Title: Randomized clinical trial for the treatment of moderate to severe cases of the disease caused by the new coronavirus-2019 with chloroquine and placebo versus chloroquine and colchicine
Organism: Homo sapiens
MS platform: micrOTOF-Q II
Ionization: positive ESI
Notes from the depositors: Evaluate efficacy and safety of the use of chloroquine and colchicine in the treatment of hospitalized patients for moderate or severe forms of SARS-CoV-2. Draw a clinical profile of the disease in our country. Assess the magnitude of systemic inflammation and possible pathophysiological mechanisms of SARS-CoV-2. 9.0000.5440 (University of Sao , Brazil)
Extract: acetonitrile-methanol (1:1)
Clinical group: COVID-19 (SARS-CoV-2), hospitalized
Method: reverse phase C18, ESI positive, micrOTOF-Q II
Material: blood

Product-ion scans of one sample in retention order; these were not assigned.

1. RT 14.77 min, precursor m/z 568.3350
mz: 568.327 566.294 552.365 528.307 513.991 507.248 482.069 476.855 474.858 472.988 469.298 435.965 421.956 385.163 368.049 327.202 272.955 256.897 124.999 105.108 104.109 95.083
Int.: 100 16 9 8 8 26 9 11 9 9 9 8 8 8 9 8 8 10 8 9 23 11

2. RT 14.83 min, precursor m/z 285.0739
mz: 285.076 281.748 265.753 257.073 179.017 154.038 129.041 125.949 119.075 118.841 118.064 117.032 116.066 115.046 103.038 89.055
Int.: 100 1 2 6 3 3 5 1 3 2 3 3 4 4 3 2

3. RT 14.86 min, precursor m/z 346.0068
mz: 327.179 302.002 262.974 219.915 133.082 131.957 118.035 111.089
Int.: 24 100 17 23 34 29 41 50

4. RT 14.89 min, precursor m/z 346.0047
mz: 328.112 327.193 321.945 316.025 307.057 302.017 259.024 171.010 113.093 112.089 106.019 97.072 96.036
Int.: 21 29 37 14 41 100 27 43 34 30 16 14 30

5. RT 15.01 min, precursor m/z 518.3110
mz: 518.319 502.311 500.944 493.887 463.078 460.232 459.236 437.086 408.197 408.059 403.019 378.845 377.908 331.980 323.864 314.277 313.264 307.055 281.982 274.977 262.064 146.996
Int.: 80 12 7 10 5 7 100 6 6 7 6 6 6 7 7 6 19 8 5 6 5 7

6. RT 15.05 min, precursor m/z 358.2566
mz: 342.013 341.107 330.045 322.864 322.234 307.969 298.021 283.199 261.107 105.110 102.051 93.066 55.041
Int.: 100 18 6 14 37 35 26 25 23 17 76 54 13

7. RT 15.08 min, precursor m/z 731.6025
mz: 731.598 729.582 713.972 694.208 601.497 576.261 555.819 546.785 541.780 491.818 483.884 461.338 443.111 437.213 436.814 376.249 348.889 288.987 282.008 184.062 125.004 104.112
Int.: 100 5 7 5 5 5 5 6 4 7 5 5 6 4 5 7 4 5 5 4 13 7

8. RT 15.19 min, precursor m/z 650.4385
mz: 650.429 606.546 549.033 536.286 519.301 518.306 512.297 497.905 496.340 491.785 471.261 454.280 454.136 441.920 424.967 371.794 361.913 355.054 350.839 349.104 124.997 104.116
Int.: 100 10 11 10 14 16 11 9 9 13 10 9 15 10 10 14 11 9 12 12 16 17

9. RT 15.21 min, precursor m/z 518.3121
mz: 502.311 498.867 497.846 495.833 475.709 460.275 459.241 442.773 438.827 413.124 411.058 379.861 359.796 357.995 337.949 314.283 313.931 308.183 291.884 197.024 167.080 104.102
Int.: 6 6 7 12 7 6 100 5 6 7 6 9 6 6 8 7 5 5 6 6 7 32

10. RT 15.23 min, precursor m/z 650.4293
mz: 650.427 648.400 647.978 631.472 611.258 609.995 608.220 606.412 605.893 601.219 596.248 549.378 533.999 518.321 491.861 478.891 411.967 377.908 352.915 342.873 311.008 104.106
Int.: 100 6 6 7 5 6 6 5 6 7 8 6 8 51 6 6 5 8 8 6 6 22

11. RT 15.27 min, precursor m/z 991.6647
mz: 991.655 832.830 759.556 619.219 600.447 599.483 561.014 534.278 518.300 498.335 497.336 496.335 479.439 479.325 478.323 459.239 420.239 328.220 313.270 184.072 105.108 104.103
Int.: 64 2 2 2 2 4 2 2 4 19 51 100 3 7 23 3 6 2 6 4 9 78

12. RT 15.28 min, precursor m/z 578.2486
mz: 559.304 545.332 534.769 518.308 508.861 506.839 496.394 486.887 455.094 443.877 396.022 357.929 323.005 322.013 321.168 306.005 291.769 269.006 264.941 146.999 102.083 86.094
Int.: 19 16 15 28 15 19 17 21 18 18 17 17 17 100 21 21 16 18 15 15 22 17

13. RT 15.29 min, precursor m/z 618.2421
mz: 618.242 616.465 616.232 581.290 559.170 519.322 518.317 516.316 497.316 484.842 478.328 459.224 313.263 305.972 289.992 285.013 283.148 114.893 105.109 105.059 104.103 102.086
Int.: 100 5 11 5 7 5 54 5 5 5 15 10 5 9 5 5 5 7 5 6 32 6

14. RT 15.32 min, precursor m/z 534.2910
mz: 534.292 532.174 496.315 491.902 477.212 476.403 476.230 475.378 475.213 441.896 436.882 418.879 414.854 409.872 392.327 351.983 341.891 310.914 282.868 104.111 95.079 84.892
Int.: 86 8 8 10 20 13 25 13 100 9 8 10 10 8 10 9 9 9 11 29 11 10

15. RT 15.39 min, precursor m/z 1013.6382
mz: 827.129 810.555 780.531 749.711 664.061 627.250 519.308 518.315 510.265 496.334 459.255 454.903 380.053 359.122 335.131 324.009 313.273 305.973 273.122 109.102 105.099 104.101
Int.: 23 26 22 20 30 19 30 80 26 48 100 20 24 19 23 19 32 20 22 20 24 93

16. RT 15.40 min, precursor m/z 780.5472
mz: 765.038 762.465 753.973 722.475 721.457 685.908 666.259 622.145 587.251 582.118 574.273 567.222 518.519 497.306 496.360 460.246 350.916 315.145 263.910 147.005 104.105 95.079
Int.: 69 54 58 100 71 79 54 65 81 77 60 85 73 58 83 88 50 50 88 50 100 94

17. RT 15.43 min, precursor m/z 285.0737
mz: 285.075 264.969 257.081 255.054 206.022 193.104 154.068 150.016 125.011 118.083 117.055 104.048 97.121 91.041
Int.: 100 4 10 4 5 5 2 5 6 2 9 5 4 5

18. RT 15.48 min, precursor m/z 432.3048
mz: 420.186 415.293 414.302 413.498 412.196 397.277 360.260 357.916 352.077 343.150 340.265 339.262 332.222 327.212 314.067 295.235 265.174 264.949 163.936 153.007 107.080 104.974
Int.: 6 29 100 6 9 9 15 8 11 8 10 14 14 17 14 12 15 18 8 13 7 9

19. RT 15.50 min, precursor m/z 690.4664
mz: 688.442 658.178 590.912 589.207 576.268 568.821 559.961 555.694 538.188 478.849 457.319 441.987 372.301 363.092 352.896 345.999 297.937 295.752 285.066 126.016 124.994 104.097
Int.: 86 78 82 74 73 84 76 96 74 71 73 94 82 84 80 84 100 71 74 71 73 78

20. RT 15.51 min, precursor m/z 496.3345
mz: 496.332 488.743 479.517 479.325 478.322 477.819 466.907 459.938 457.169 425.260 419.269 389.476 360.413 353.819 313.272 138.011 126.013 124.998 117.954 105.106 104.102 98.977
Int.: 100 1 1 4 30 1 1 1 1 1 2 1 1 1 2 1 1 9 1 5 42 2

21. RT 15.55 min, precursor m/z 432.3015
mz: 415.285 414.295 411.876 373.025 366.096 358.824 340.268 339.709 339.259 332.211 329.899 328.977 324.175 321.263 306.896 304.342 304.254 302.968 296.998 288.943 107.078 91.127
Int.: 24 100 13 19 15 18 17 8 13 23 16 17 15 17 8 12 20 22 23 15 20 7

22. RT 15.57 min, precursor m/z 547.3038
mz: 529.130 528.331 468.816 436.195 434.097 433.311 432.303 422.776 419.885 416.329 415.295 414.293 404.091 339.266 321.246 315.859 308.948 185.124 147.111 109.100 105.068 104.126
Int.: 2 2 2 2 2 4 12 2 2 5 28 100 2 4 5 2 2 2 2 3 3 2

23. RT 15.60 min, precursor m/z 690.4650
mz: 690.464 643.843 609.799 607.212 603.145 597.196 553.161 544.914 517.928 515.375 514.822 514.260 510.350 484.322 479.686 384.883 365.321 313.255 275.168 184.070 160.980 131.969
Int.: 100 8 8 8 9 8 9 11 10 7 8 8 8 10 10 8 10 8 10 8 8 10

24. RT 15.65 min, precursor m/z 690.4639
mz: 690.470 645.316 633.984 622.351 613.849 610.056 580.944 577.522 575.942 529.779 513.303 489.745 484.159 452.942 446.155 437.942 416.947 385.969 376.827 362.920 322.887 266.162
Int.: 100 6 6 7 7 9 6 7 7 6 6 6 8 6 7 6 7 6 8 7 7 6

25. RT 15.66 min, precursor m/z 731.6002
mz: 731.596 729.580 714.553 714.179 713.566 703.924 699.873 669.097 623.185 616.867 576.839 558.164 496.211 392.748 389.973 343.807 318.950 184.083 126.027 125.001 104.100 98.982
Int.: 100 5 5 4 8 5 4 5 4 4 4 4 5 4 6 5 6 12 4 16 5 4

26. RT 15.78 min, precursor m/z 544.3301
mz: 544.327 536.915 494.819 486.263 485.258 481.726 450.337 432.297 415.295 414.298 378.810 374.192 371.923 339.266 321.297 274.085 173.130 158.960 121.098 113.991 105.104 104.103
Int.: 59 3 3 9 69 2 4 15 10 100 3 2 3 2 4 2 3 4 3 3 3 25

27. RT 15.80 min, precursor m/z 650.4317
mz: 650.428 648.387 635.052 633.945 611.248 600.242 582.904 566.881 555.206 544.317 494.896 467.964 463.880 448.983 432.292 399.911 391.116 370.878 345.168 292.865 291.915 104.102
Int.: 100 8 9 8 8 10 7 7 8 16 8 8 9 9 8 9 9 7 9 11 8 12

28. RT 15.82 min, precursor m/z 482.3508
mz: 482.355 480.327 480.208 478.329 433.917 419.910 393.895 386.886 377.142 346.083 339.290 327.889 327.189 326.257 317.144 303.890 280.937 273.963 203.809 124.998 104.104 98.967
Int.: 100 9 8 5 5 7 6 4 5 6 14 5 6 5 7 8 4 6 5 20 22 7

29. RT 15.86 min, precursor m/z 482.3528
mz: 482.354 480.339 480.101 468.147 463.307 460.133 446.927 428.152 423.347 420.994 407.292 392.198 353.433 351.288 339.282 303.107 285.200 254.229 184.074 159.042 124.989 104.103
Int.: 100 19 6 5 3 6 5 5 5 3 4 4 3 8 4 9 6 6 7 3 13 73

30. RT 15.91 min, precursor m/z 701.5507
mz: 701.551 684.510 683.522 651.163 560.506 557.811 495.991 454.306 425.941 414.289 411.902 405.950 347.099 339.147 309.017 273.797 184.074 124.993 118.096 114.886 109.097 104.103
Int.: 100 2 3 3 2 3 2 2 2 3 2 2 2 3 2 3 17 5 3 2 3 13
